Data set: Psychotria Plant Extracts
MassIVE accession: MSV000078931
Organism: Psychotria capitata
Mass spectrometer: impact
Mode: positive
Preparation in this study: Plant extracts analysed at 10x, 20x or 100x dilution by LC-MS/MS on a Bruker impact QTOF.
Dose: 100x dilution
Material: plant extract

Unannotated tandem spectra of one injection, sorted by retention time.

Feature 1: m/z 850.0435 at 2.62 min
175.9834 9
234.9759 8
248.9149 8
267.0150 10
284.2080 12
288.9147 8
297.9321 10
299.9383 8
302.3491 10
319.9290 9
340.9871 9
368.8601 8
375.0439 7
380.7080 8
390.8443 9
431.9290 8
523.9684 8
543.9711 19
563.9565 10
582.0905 10
624.8356 9
625.9355 8
657.2349 8
675.9730 15
676.0285 13
792.2121 9
807.9973 100
809.0121 14

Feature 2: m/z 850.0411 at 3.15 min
111.9757 8
131.9522 8
158.9964 9
167.9350 9
246.9219 9
286.9189 8
299.9108 8
317.9496 8
322.9479 9
329.9493 10
331.9697 12
340.9615 9
368.9749 8
397.2170 9
471.9478 10
501.0054 9
524.9266 9
544.9548 8
563.9722 12
583.9601 7
656.0161 15
667.7778 8
675.9731 13
676.9936 14
695.9783 9
808.0010 100
809.0057 14
810.0124 8

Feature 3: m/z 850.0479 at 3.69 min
185.9479 10
193.9988 12
272.8979 11
302.9758 11
319.9254 11
319.9503 12
320.9266 10
337.9385 11
350.9639 12
352.0983 12
359.6525 10
388.9971 10
391.9597 10
426.9525 10
441.9195 11
451.9625 12
452.9368 10
521.7711 10
563.9748 14
564.4448 11
583.9888 14
611.7556 9
675.9860 14
676.9711 11
695.9847 22
808.0010 100
809.0005 13
810.0140 12

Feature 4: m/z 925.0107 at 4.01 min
229.9204 2
247.9336 1
248.9230 1
321.9313 3
339.9380 3
341.9370 3
431.9380 2
433.9381 2
453.9570 3
454.9445 2
483.2480 1
545.9570 2
546.9815 1
565.9644 6
566.9674 3
657.9677 2
675.9763 2
677.9694 7
678.9805 2
789.9886 16
790.9874 3
807.9968 2
921.7177 2
922.0092 100
922.9048 1
923.0133 38
923.4825 1
925.0173 2

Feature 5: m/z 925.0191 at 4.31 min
247.0064 1
248.9219 2
299.9384 2
321.9282 5
339.9480 2
341.9392 3
431.9453 1
433.9442 3
453.9429 3
454.9266 2
488.9437 1
543.9604 1
545.9492 2
563.9639 3
565.9594 8
566.9477 2
657.9742 1
677.9756 13
678.9810 3
679.9716 2
769.9773 2
789.9907 11
790.9879 4
904.2164 1
921.8496 2
922.0114 100
922.8853 3
923.0120 40

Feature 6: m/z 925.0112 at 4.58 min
166.0240 2
238.9512 3
247.9318 2
250.9083 2
257.0057 2
321.8542 2
321.9283 2
339.9410 2
413.9356 3
431.9522 2
453.9478 3
454.9291 3
545.9430 3
545.9899 2
565.9633 5
657.9622 2
675.9736 2
677.9749 12
678.9683 3
789.9913 14
790.9901 4
791.9855 2
792.0245 2
922.0107 100
922.4236 2
922.5839 2
923.0133 39
925.0164 2

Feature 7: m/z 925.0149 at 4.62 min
152.9982 2
177.9826 2
196.1254 2
229.9247 2
247.9267 2
250.9100 2
264.2027 2
277.9250 2
299.9197 2
319.9349 2
321.9274 3
342.9220 3
413.9447 2
431.9539 2
451.9618 2
453.9514 3
454.9358 3
545.9543 3
565.9575 6
657.9784 3
677.9792 15
678.9803 5
789.9912 14
790.9968 6
921.7449 3
922.0105 100
923.0131 45
925.0037 3

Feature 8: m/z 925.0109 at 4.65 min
155.9861 2
229.9198 3
247.9377 2
319.9288 2
321.9264 3
341.9375 2
411.9352 1
433.9442 3
451.9442 1
453.9446 5
454.9362 2
546.9641 2
547.9558 1
565.9627 6
566.9611 2
657.9658 2
675.9540 2
677.9787 12
678.9805 3
736.3513 1
769.9669 2
789.9910 9
790.9881 4
791.9825 2
808.0005 2
921.8850 1
922.0094 100
923.0136 35

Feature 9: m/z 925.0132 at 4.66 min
175.9894 2
246.9156 1
247.9310 2
249.9249 2
319.9325 3
320.9145 2
321.9253 2
381.8700 1
431.9622 1
451.9569 2
453.9405 2
454.9353 3
474.9445 1
523.9601 2
544.0263 1
545.9538 2
565.9643 7
566.9568 4
657.9847 2
677.9791 13
678.9764 1
789.9890 8
790.9780 5
916.3459 1
921.8221 1
922.0115 100
923.0127 44
925.0211 2

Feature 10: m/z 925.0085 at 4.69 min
277.9216 2
321.9293 4
339.9478 4
341.9330 3
401.9432 2
432.9282 2
433.9360 2
451.9354 2
451.9691 2
453.9470 3
454.9312 3
545.9443 2
565.9502 7
566.9710 5
657.9611 2
658.9751 2
668.5750 2
675.9754 2
677.9781 12
678.9796 2
789.9902 20
790.9891 4
850.2255 2
866.8047 2
922.0112 100
922.2054 3
923.0121 47
925.0047 2

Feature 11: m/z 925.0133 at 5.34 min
212.9094 2
247.9323 2
250.9175 3
319.9346 3
320.9204 2
341.9321 3
342.9299 2
350.9689 4
411.9202 2
432.9199 3
433.9422 2
453.9467 3
454.9394 2
543.9667 2
545.9672 2
565.9597 5
566.9501 3
657.9799 3
677.9767 9
678.9873 6
679.9705 2
777.8803 2
789.9847 15
790.9843 4
922.0106 100
922.1710 3
922.8641 2
923.0127 40

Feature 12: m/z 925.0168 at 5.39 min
229.9208 2
238.9542 2
247.9310 2
249.0017 2
250.9110 2
319.9328 1
321.9299 4
341.9376 2
342.9066 2
453.9487 3
543.9663 1
545.9537 2
565.9604 7
566.9653 2
635.9684 1
655.9650 1
657.9531 2
675.9792 2
677.9744 11
678.0543 2
678.9667 4
723.8158 1
789.9852 13
790.9960 3
921.8273 2
921.8784 2
922.0112 100
923.0121 41

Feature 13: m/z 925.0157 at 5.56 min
175.9906 1
229.9146 1
233.7785 1
248.9214 1
250.9164 2
319.9308 2
321.9294 2
431.9486 1
433.9414 1
451.9512 2
453.9530 3
523.9471 2
543.9611 2
545.9554 2
565.9672 4
566.0255 1
571.4032 1
655.9666 2
657.9674 1
677.9810 14
678.9786 6
789.9901 10
790.9796 5
791.9990 2
922.0112 100
922.2338 2
923.0096 44
923.1403 1

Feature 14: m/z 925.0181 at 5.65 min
175.9869 4
218.2190 2
245.9268 2
246.9166 2
250.9026 2
256.9694 2
298.1142 2
321.9310 5
330.9660 2
339.9367 4
341.9396 3
342.9218 2
389.9438 2
433.9424 4
453.9460 4
545.9548 2
565.9626 7
566.9628 2
655.9877 2
657.9532 2
677.9740 11
678.9728 3
701.3530 2
789.9996 14
790.9888 8
922.0092 100
923.0092 34
925.0304 2

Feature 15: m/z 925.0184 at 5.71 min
200.1033 2
237.2083 2
250.9142 2
256.9611 2
258.9668 2
319.9379 2
321.9255 2
389.9712 2
421.9418 2
433.9462 4
453.9512 5
545.9553 3
565.9592 9
566.9498 3
566.9918 2
657.9728 3
677.9762 14
678.9677 6
789.9893 20
790.9996 6
791.9961 3
808.0025 2
921.8365 3
922.0089 100
922.1780 2
922.3394 2
923.0136 35
923.1600 2

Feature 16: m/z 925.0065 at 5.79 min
175.9879 3
250.9100 3
256.9654 2
321.9286 4
341.9395 2
391.9430 2
433.9388 2
433.9494 3
441.9840 2
451.9593 2
452.9327 2
453.9503 5
454.9234 3
543.9626 2
545.9565 2
565.9573 5
566.9438 3
566.9625 3
569.0030 2
657.9699 2
677.9695 5
678.9735 5
789.9930 13
790.9813 2
922.0082 100
922.3842 2
922.8657 2
923.0131 42

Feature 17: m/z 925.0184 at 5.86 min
245.0209 2
247.9314 2
319.9252 3
321.9293 4
341.9347 2
411.9420 3
413.9311 2
433.9502 2
453.9598 4
497.3545 2
525.9713 2
545.9530 2
546.9565 2
565.9608 6
566.9659 2
657.9792 2
658.9760 2
675.9773 2
677.9725 11
678.9769 4
789.9888 8
790.9873 4
792.0031 2
922.0126 100
923.0125 38
923.1509 2
923.4329 2
925.0253 2

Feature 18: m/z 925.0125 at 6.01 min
126.9972 2
129.9842 2
166.0266 2
232.9233 2
247.9307 4
248.9149 2
256.9674 2
291.9301 2
321.9297 5
342.9281 2
431.9531 4
433.9350 2
452.9708 2
453.9543 4
454.9554 2
545.9527 5
565.9636 5
566.9578 4
675.9724 2
677.9738 17
678.9713 3
789.9905 16
790.9871 5
791.9869 2
807.9868 2
842.0511 2
922.0101 100
923.0124 45

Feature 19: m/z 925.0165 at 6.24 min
166.0306 2
229.9198 2
248.9212 3
297.9801 2
319.9343 2
337.9296 2
341.9286 2
342.9185 2
431.9349 2
433.9418 4
453.9538 2
543.9563 2
545.9548 2
546.9615 2
563.9681 2
565.9616 5
635.9777 2
657.9816 2
677.9798 12
678.9599 2
789.9883 12
790.9921 8
792.0011 3
808.0038 2
922.0083 100
922.3128 2
923.0115 52
923.1289 2

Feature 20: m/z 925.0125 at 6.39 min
163.0345 1
227.9209 1
229.9238 2
247.9319 2
250.9096 2
321.9295 3
339.9569 1
341.9353 2
360.9293 2
453.9446 4
469.9564 1
474.9283 2
545.9644 2
563.9597 2
565.9552 6
635.4973 1
657.9715 2
675.9853 1
677.9756 11
678.9648 2
788.9828 1
789.9929 13
790.9911 5
791.9747 1
808.0020 2
922.0105 100
923.0111 34
925.0180 2

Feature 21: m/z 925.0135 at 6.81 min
166.0253 1
170.0462 2
173.0021 1
175.9879 2
177.9985 1
229.9233 3
319.9348 2
321.9263 2
431.7613 1
433.9409 3
451.8109 1
451.9603 2
453.9503 1
543.7196 2
545.9622 2
565.9574 8
566.9681 3
655.9869 2
657.9702 2
675.9849 4
677.9774 11
678.9738 4
769.9832 1
789.9875 14
790.9963 4
791.9976 2
922.0115 100
923.0135 38

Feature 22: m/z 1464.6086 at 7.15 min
207.0748 17
242.7983 17
408.0996 17
544.3923 23
770.0784 18
846.0925 18
916.8517 18
936.1102 23
1028.6274 24
1047.5316 20
1187.0448 18
1212.3722 21
1212.7118 18
1238.6672 19
1274.2087 18
1274.5143 18
1301.2343 18
1338.8502 18
1391.5308 17
1397.2684 17
1405.0376 19
1418.0798 23
1422.4828 23
1432.0818 21
1442.6125 28
1456.0188 24
1457.0972 24
1464.5997 100

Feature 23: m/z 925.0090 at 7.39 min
229.9248 3
248.9120 2
250.9021 2
256.9708 2
301.9168 2
321.9264 3
342.9192 3
451.9604 3
453.9429 2
482.4478 2
545.9441 3
564.9259 3
565.9625 7
566.9506 3
567.9498 3
657.9691 2
677.9772 14
678.9772 6
699.9888 2
789.9899 10
790.9976 6
791.9985 2
807.9871 2
921.8502 3
922.0085 100
922.3357 3
922.8824 3
923.0129 38

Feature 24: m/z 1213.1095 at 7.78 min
201.2029 8
211.0636 5
249.2637 6
251.0928 6
251.1590 5
261.1159 5
292.1075 100
293.1156 23
294.1030 29
295.1088 7
311.1157 5
371.1727 5
487.5849 6
572.9124 5
670.3985 7
679.0373 6
711.8391 5
867.6552 5
941.5813 6
942.3143 6
943.9709 6
952.3240 5
978.0461 6
986.8485 5
990.3028 6
1056.9069 6
1076.6882 5
1186.9979 6

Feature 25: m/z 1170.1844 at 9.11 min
107.9603 6
113.9388 6
147.8940 6
150.9277 5
205.9083 8
226.9539 9
249.1830 100
250.0344 6
250.1855 20
251.0898 5
440.1144 6
570.1342 7
667.7014 6
696.3396 7
712.6312 6
731.1978 8
763.5157 5
779.9201 6
783.7155 5
824.9176 6
851.0046 7
868.7291 5
921.9952 5
932.5954 6
937.0316 8
943.9011 6
943.9965 21
973.8935 7

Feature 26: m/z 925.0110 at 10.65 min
173.9932 2
248.9175 3
256.9690 2
261.9626 2
321.9233 4
342.9272 3
348.9679 2
352.1024 2
413.9187 2
431.9458 2
433.9527 2
453.9472 4
544.9850 2
545.9768 3
565.9583 8
566.9397 2
610.7524 4
657.9764 3
676.9855 4
677.9775 10
678.9714 2
718.0821 2
746.7144 2
789.9866 13
790.9932 8
922.0128 100
922.1454 5
923.0111 39

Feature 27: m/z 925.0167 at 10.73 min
170.9065 2
184.8126 2
226.9457 2
250.9100 2
258.9725 2
277.9286 3
286.0063 2
313.0920 2
321.9339 3
341.9255 3
361.9477 2
433.9421 2
451.9487 3
545.9518 3
565.9617 9
635.9549 2
637.9792 2
657.9636 5
675.9972 3
677.9869 12
678.9692 4
789.9946 17
791.0004 4
791.7817 2
921.6807 2
922.0094 100
923.0104 30
925.0231 3

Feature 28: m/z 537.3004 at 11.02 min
122.0954 5
139.0340 4
152.9910 5
203.0536 4
212.2045 3
214.8044 4
238.9467 4
242.7893 3
259.0649 5
260.0750 5
279.9430 4
282.2755 4
286.8786 4
289.0909 4
301.9135 4
317.1089 5
317.1763 4
322.9088 5
356.8163 4
357.2299 4
375.2349 4
376.8619 5
387.4054 5
393.8171 4
471.1227 5
486.7065 4
535.3799 4
537.2999 100

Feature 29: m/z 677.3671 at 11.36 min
196.0306 2
259.0841 6
293.0492 2
313.2748 3
330.0758 2
347.0941 2
347.1734 2
349.0835 2
358.1971 2
365.8580 2
368.1419 2
383.1079 2
383.8094 2
393.4812 2
408.4778 2
458.3536 2
515.3173 36
516.3215 14
518.3172 3
557.3163 2
596.9890 2
601.6031 2
609.0905 2
613.7263 2
621.3133 2
665.9840 2
669.7675 2
677.3701 100

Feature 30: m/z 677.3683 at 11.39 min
107.9643 6
158.9623 5
174.9447 7
224.9978 5
228.0593 6
242.9752 6
259.0740 6
293.0363 5
323.2019 6
341.2077 5
347.1017 5
347.6793 5
377.2249 5
401.3929 6
403.1613 5
446.0924 5
478.6691 6
479.2223 7
480.8270 7
499.8611 5
515.3206 43
516.3221 23
525.4875 5
576.9161 5
612.0166 5
632.4707 5
663.6899 5
677.3667 100

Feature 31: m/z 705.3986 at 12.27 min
158.9614 4
178.0678 3
191.7823 3
193.1601 4
215.7712 3
226.9502 4
227.9544 4
256.9743 3
259.0778 4
303.8326 3
347.1009 3
358.1524 3
405.9201 3
426.0408 4
440.2022 4
447.7340 3
465.2103 3
543.3474 20
544.3495 13
545.3508 5
597.9337 3
608.7966 3
622.2324 3
630.7510 3
635.7144 4
639.3729 3
655.3851 3
705.4019 100

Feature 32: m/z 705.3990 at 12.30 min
158.9620 7
185.8829 8
231.0962 8
244.9433 6
257.9738 8
288.9083 6
301.1359 7
327.9209 7
346.7784 6
347.0984 11
362.9253 8
365.3217 7
369.2046 6
371.1525 6
386.8024 7
430.9061 10
463.0961 6
486.8471 7
490.2036 6
505.3230 6
529.1079 10
543.3416 32
544.3580 6
545.3596 8
563.3112 6
625.4135 8
679.5253 8
705.4005 100

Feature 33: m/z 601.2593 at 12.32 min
116.9948 6
145.1019 6
151.1037 6
165.9806 5
168.9524 7
198.9646 6
210.9695 7
228.9724 9
258.9144 5
269.8914 6
270.9848 35
283.2594 6
288.9991 10
326.8945 7
343.9229 8
345.0220 14
347.0304 5
357.1246 6
367.9512 5
414.2182 6
421.8482 6
423.7512 6
451.1895 6
510.1440 6
515.5753 6
538.9548 5
598.9124 7
601.2625 100

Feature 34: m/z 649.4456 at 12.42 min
115.0505 4
147.1180 3
158.9714 4
189.0823 4
226.9552 3
253.8823 4
255.0666 4
255.1556 3
302.8896 4
318.1093 3
353.1003 4
357.1887 3
370.1499 4
379.8352 4
381.7849 3
394.1412 4
432.7673 3
453.1788 3
473.8657 4
546.8527 4
577.3081 3
585.3370 4
609.0567 3
613.9539 4
637.0647 4
639.7602 3
647.6224 4
649.4451 100

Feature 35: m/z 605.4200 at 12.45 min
129.9844 6
158.9650 6
200.9491 6
209.0100 5
210.1222 6
224.8906 6
226.9458 5
234.2597 6
242.9196 5
265.9595 11
276.2059 6
285.8245 5
295.2041 7
297.2457 6
311.2564 6
330.9120 7
431.1912 7
432.4651 8
473.3459 6
501.2732 5
503.5261 6
526.4832 6
536.3522 6
553.4255 5
565.6140 5
603.3869 6
603.4700 5
605.4214 100

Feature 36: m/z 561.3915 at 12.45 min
184.8911 5
220.9384 5
276.0505 5
293.1729 5
311.1019 5
321.1516 5
344.2368 5
376.6572 6
402.4388 5
430.3967 6
447.1150 5
449.3736 5
459.5266 5
500.3690 6
512.9305 6
513.4265 6
514.4598 7
542.5651 6
559.3267 5
561.3937 100

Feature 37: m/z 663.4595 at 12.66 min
129.9911 7
182.0872 8
184.8938 8
185.8884 7
186.1924 9
226.9471 9
252.8737 19
283.2561 9
289.9105 7
294.3224 7
305.1765 9
320.8520 17
354.7515 9
357.1773 7
363.1534 7
392.2389 8
393.2131 7
423.2966 9
443.7376 8
488.8560 9
502.0755 7
532.3724 7
552.3630 7
599.3942 9
635.4128 7
661.4187 8
661.4569 11
663.4654 100

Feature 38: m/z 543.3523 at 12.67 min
291.1895 11
300.1558 7
314.6893 11
323.7749 7
356.1774 9
413.0323 8
462.3396 10
487.2512 9
511.8402 11
541.1196 9
543.3487 100

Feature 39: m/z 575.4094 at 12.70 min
110.0653 5
120.0871 6
168.0796 6
189.1289 7
205.0496 9
243.7704 6
245.1209 5
245.2238 6
305.2392 6
312.9125 5
347.8764 8
348.2737 8
355.9823 6
369.3004 5
378.9132 5
381.4623 8
421.1701 5
442.6819 6
444.1934 6
489.2524 6
509.2052 7
523.8562 7
539.1123 6
549.4436 6
557.3939 7
568.7189 5
572.5891 6
575.4135 100

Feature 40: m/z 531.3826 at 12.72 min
135.0061 5
210.1975 5
243.0627 6
291.1356 5
332.2788 5
356.7378 5
370.3878 5
417.1040 5
457.9542 6
484.3522 6
484.5055 5
514.3295 7
524.7225 5
529.3923 5
531.3835 100

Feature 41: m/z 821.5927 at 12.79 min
138.8885 9
158.9663 14
175.0423 8
205.1521 10
226.9504 10
263.9830 8
265.9673 9
294.9442 7
362.9328 9
365.2151 8
381.2405 8
391.2815 6
410.2016 7
413.2616 7
430.8977 7
430.9266 7
482.1288 9
483.0164 6
483.3226 9
534.2890 7
566.9163 8
572.4363 9
603.4454 7
686.4483 6
715.7744 6
716.2803 9
819.6038 8
821.5951 100

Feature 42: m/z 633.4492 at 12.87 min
151.0304 6
156.0937 5
158.9630 16
162.9331 7
217.0301 7
226.9514 34
227.9533 10
239.0453 6
291.2371 5
296.0871 5
297.2252 6
337.0262 5
353.2649 5
362.9381 9
363.9384 6
372.1514 5
384.0946 5
421.3743 7
438.9502 6
459.6590 6
480.1165 5
525.1871 7
546.4571 6
560.7161 5
599.8574 5
628.7529 5
631.1607 5
633.4523 100

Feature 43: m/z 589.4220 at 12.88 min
131.0895 4
211.9466 4
229.1368 5
230.9239 4
252.8685 4
287.1418 4
310.3020 4
310.3301 5
312.1630 4
351.6731 4
385.2617 4
444.4088 5
458.0602 4
466.9417 5
483.7167 5
487.7039 6
504.4734 4
528.0874 5
538.9320 6
544.4862 4
546.5316 4
555.3328 5
556.3511 5
570.4097 4
572.6747 4
586.0981 4
587.5432 10
589.4264 100

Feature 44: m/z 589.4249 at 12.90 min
184.8856 5
205.8824 6
211.7639 6
220.9116 6
242.9505 6
252.8747 5
265.1807 5
295.0808 6
327.2867 5
373.1732 8
385.0739 5
385.1755 6
403.2534 6
410.2095 6
417.1601 6
474.2814 5
511.4798 7
514.5858 6
517.2667 5
527.3783 6
531.3944 5
545.1083 6
573.0458 7
587.3003 4
587.4326 7
587.5491 6
589.4254 100

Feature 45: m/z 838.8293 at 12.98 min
128.9517 11
158.9654 16
216.7692 11
226.9511 100
227.9453 8
228.9611 8
265.9659 9
271.9029 8
294.9416 16
309.1707 8
312.9547 10
320.8544 17
362.9284 27
371.1538 8
374.3047 10
388.9427 9
427.8502 10
429.3087 10
430.9126 30
432.1755 10
442.8661 14
495.2977 8
498.8993 8
499.8795 9
501.4872 9
566.9023 10
658.4405 10
710.7781 8

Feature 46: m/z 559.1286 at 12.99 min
135.0013 5
162.8976 4
169.9685 5
208.0329 5
220.1788 6
221.0479 5
226.0382 5
259.1387 6
266.9178 4
288.0869 6
331.1981 5
337.9439 5
355.0628 5
415.9702 6
420.0802 5
423.2721 4
435.2053 6
459.7913 5
485.5482 6
490.9796 5
513.8325 5
535.2144 5
540.4023 4
541.1151 5
551.2037 5
557.4313 5
557.4792 5
559.1308 100

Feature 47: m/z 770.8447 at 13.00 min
158.9634 51
159.9724 12
169.0849 9
180.9851 7
184.8884 10
187.0598 10
213.0055 9
214.1195 11
220.9325 9
226.9503 100
227.9530 12
234.2932 9
265.9529 9
282.1051 10
294.9392 22
304.9888 8
362.9373 21
371.1653 9
388.8434 9
402.7662 10
448.8337 9
483.2090 9
485.1667 9
612.4605 10
703.6274 8
725.4236 11
738.5003 8
738.9720 8

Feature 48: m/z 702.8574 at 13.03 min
120.0675 5
154.0193 5
158.9666 31
161.1369 4
184.8830 6
185.0779 5
199.1447 6
203.1586 5
226.9510 100
228.1888 7
246.8909 4
265.1064 4
269.2478 6
362.9304 6
371.1584 4
378.1691 4
387.1196 6
430.9188 4
431.9603 5
550.3163 5
669.4346 5
669.9686 9
671.6776 6
672.4293 10
672.9424 5
673.4171 5
700.4422 5

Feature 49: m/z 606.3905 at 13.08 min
103.8741 4
133.0819 4
144.0897 5
158.9601 6
186.1246 5
198.9650 4
200.9529 15
226.9503 8
265.9633 6
291.2271 4
302.2181 4
336.9181 6
366.9062 5
371.1617 4
373.9584 3
403.3178 4
405.2948 4
467.2043 4
522.7772 4
531.1276 3
540.3609 5
549.4064 4
573.3848 5
577.4955 4
603.4525 16
604.4427 7
604.5167 4
606.3925 100

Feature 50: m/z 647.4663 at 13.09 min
120.9940 9
159.9693 9
200.1037 7
226.9551 11
229.1460 10
242.9291 8
259.1068 9
301.2113 17
302.6854 6
311.2917 7
321.1197 7
371.1661 9
374.9289 7
403.1340 7
503.2807 6
513.6929 7
519.4650 7
544.8534 7
579.7841 8
610.5806 6
613.4019 11
642.6786 11
642.8754 8
644.4322 8
645.1584 8
645.4796 8
647.4689 100

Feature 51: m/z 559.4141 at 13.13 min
158.9640 5
208.7686 4
216.9189 3
226.9497 5
252.9986 4
257.2904 4
261.1517 3
263.1626 4
277.2193 4
283.1493 4
301.2164 4
302.2185 4
306.1442 6
357.1454 5
357.6626 3
364.7555 4
373.2430 3
429.2143 5
436.2652 4
451.5030 4
458.0734 5
468.6684 4
475.2449 5
547.9381 4
548.9216 3
557.4387 5
557.5305 4
559.4191 100
